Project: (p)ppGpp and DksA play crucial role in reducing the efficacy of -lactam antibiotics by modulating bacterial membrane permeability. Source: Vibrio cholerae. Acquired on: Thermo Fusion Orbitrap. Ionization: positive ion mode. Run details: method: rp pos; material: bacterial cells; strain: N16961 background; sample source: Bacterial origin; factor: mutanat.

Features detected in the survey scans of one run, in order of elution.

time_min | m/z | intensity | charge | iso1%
1.11 | 79.0122 | 4.1e3 | - | -
1.11 | 131.1067 | 4.0e3 | - | -
1.14 | 130.0863 | 1.2e4 | - | -
1.14 | 240.1568 | 9.8e3 | - | -
1.14 | 172.0968 | 6.7e3 | - | -
1.14 | 432.0231 | 6.5e3 | - | -
1.14 | 227.9383 | 4.2e3 | - | -
1.17 | 146.0925 | 3.2e4 | - | -
1.17 | 148.0969 | 3.0e4 | - | -
1.17 | 349.0675 | 2.9e4 | - | -
1.17 | 217.1295 | 2.0e4 | - | -
1.17 | 717.1158 | 1.8e4 | - | -
1.17 | 259.0926 | 8.4e3 | - | -
1.17 | 446.9875 | 6.7e3 | - | -
1.17 | 266.0871 | 6.6e3 | - | -
1.17 | 437.9666 | 4.8e3 | - | -
1.20 | 373.1055 | 3.3e4 | - | -
1.20 | 441.1109 | 3.2e4 | - | -
1.20 | 386.0472 | 3.2e4 | - | -
1.20 | 711.1284 | 3.0e4 | - | -
1.20 | 190.0126 | 2.9e4 | - | -
1.20 | 358.1144 | 1.8e4 | - | -
1.20 | 240.1078 | 1.2e4 | - | -
1.20 | 205.0706 | 1.2e4 | - | -
1.20 | 187.0601 | 8.2e3 | - | -
1.20 | 221.0591 | 8.0e3 | - | -
1.20 | 418.0340 | 7.8e3 | - | -
1.20 | 386.0264 | 5.0e3 | - | -
1.20 | 217.1183 | 4.7e3 | - | -
1.20 | 496.0116 | 2.9e3 | - | -
1.22 | 217.0819 | 1.9e4 | - | -
1.22 | 261.0371 | 1.2e4 | - | -
1.22 | 130.9652 | 1.1e4 | - | -
1.22 | 271.0901 | 1.0e4 | - | -
1.22 | 504.0615 | 7.6e3 | - | -
1.22 | 223.1603 | 6.7e3 | - | -
1.22 | 365.0626 | 6.2e3 | - | -
1.22 | 175.1482 | 4.4e3 | - | -
1.22 | 285.2426 | 4.2e3 | - | -
1.22 | 468.0197 | 3.7e3 | - | -
1.25 | 125.9863 | 1.9e4 | - | -
1.25 | 198.0373 | 1.8e4 | - | -
1.25 | 172.9770 | 1.1e4 | - | -
1.25 | 371.0558 | 1.1e4 | - | -
1.25 | 267.1320 | 6.9e3 | - | -
1.25 | 84.0809 | 6.2e3 | - | -
1.25 | 128.0193 | 4.7e3 | - | -
1.25 | 594.1583 | 3.4e3 | - | -
1.25 | 173.0805 | 3.4e3 | - | -
1.28 | 320.3160 | 2.3e4 | - | -
1.28 | 217.1798 | 1.7e4 | - | -
1.28 | 159.9692 | 8.0e3 | - | -
1.28 | 174.9914 | 7.5e3 | - | -
1.28 | 143.9969 | 6.1e3 | - | -
1.28 | 313.2738 | 4.8e3 | - | -
1.28 | 278.2327 | 4.8e3 | - | -
1.28 | 187.1693 | 4.2e3 | - | -
1.28 | 392.2877 | 3.9e3 | - | -
1.31 | 132.9583 | 3.3e4 | - | -
1.31 | 330.0731 | 2.8e4 | - | -
1.31 | 306.3004 | 1.7e4 | - | -
1.31 | 141.0910 | 1.2e4 | - | -
1.31 | 139.1482 | 1.0e4 | - | -
1.31 | 115.0389 | 7.6e3 | - | -
1.31 | 332.2796 | 6.4e3 | - | -
1.31 | 234.0973 | 6.3e3 | - | -
1.31 | 341.0036 | 4.6e3 | - | -
1.31 | 159.1016 | 4.4e3 | - | -
1.31 | 236.0765 | 4.4e3 | - | -
1.34 | 133.0347 | 7.6e3 | - | -
1.34 | 158.0449 | 4.8e3 | - | -
1.37 | 104.0530 | 8.3e3 | - | -
1.37 | 398.2903 | 7.8e3 | - | -
1.37 | 255.1955 | 5.4e3 | - | -
1.37 | 352.0552 | 5.0e3 | - | -
1.37 | 161.1173 | 3.6e3 | - | -
1.40 | 133.0320 | 2.2e4 | - | -
1.40 | 251.0697 | 1.9e4 | - | -
1.40 | 310.0870 | 1.5e4 | - | -
1.40 | 702.0923 | 1.1e4 | - | -
1.40 | 168.0656 | 7.7e3 | - | -
1.40 | 207.0798 | 6.5e3 | - | -
1.40 | 265.2526 | 6.1e3 | - | -
1.40 | 86.0602 | 5.3e3 | - | -
1.40 | 251.2006 | 4.4e3 | - | -
1.40 | 96.0445 | 4.3e3 | - | -
1.40 | 617.1962 | 3.3e3 | - | -
1.43 | 131.0340 | 3.0e4 | - | -
1.43 | 680.1101 | 2.3e4 | 1 | 23
1.43 | 145.1336 | 2.0e4 | - | -
1.43 | 232.9969 | 1.3e4 | - | -
1.43 | 85.0286 | 1.2e4 | - | -
1.43 | 181.9873 | 6.7e3 | - | -
1.43 | 76.0395 | 6.5e3 | - | -
1.43 | 276.1079 | 5.7e3 | - | -
1.43 | 225.1844 | 5.6e3 | - | -
1.46 | 386.0473 | 2.5e4 | - | -
1.46 | 193.0084 | 7.2e3 | - | -
1.46 | 408.0294 | 5.4e3 | - | -
1.46 | 365.0626 | 4.9e3 | - | -
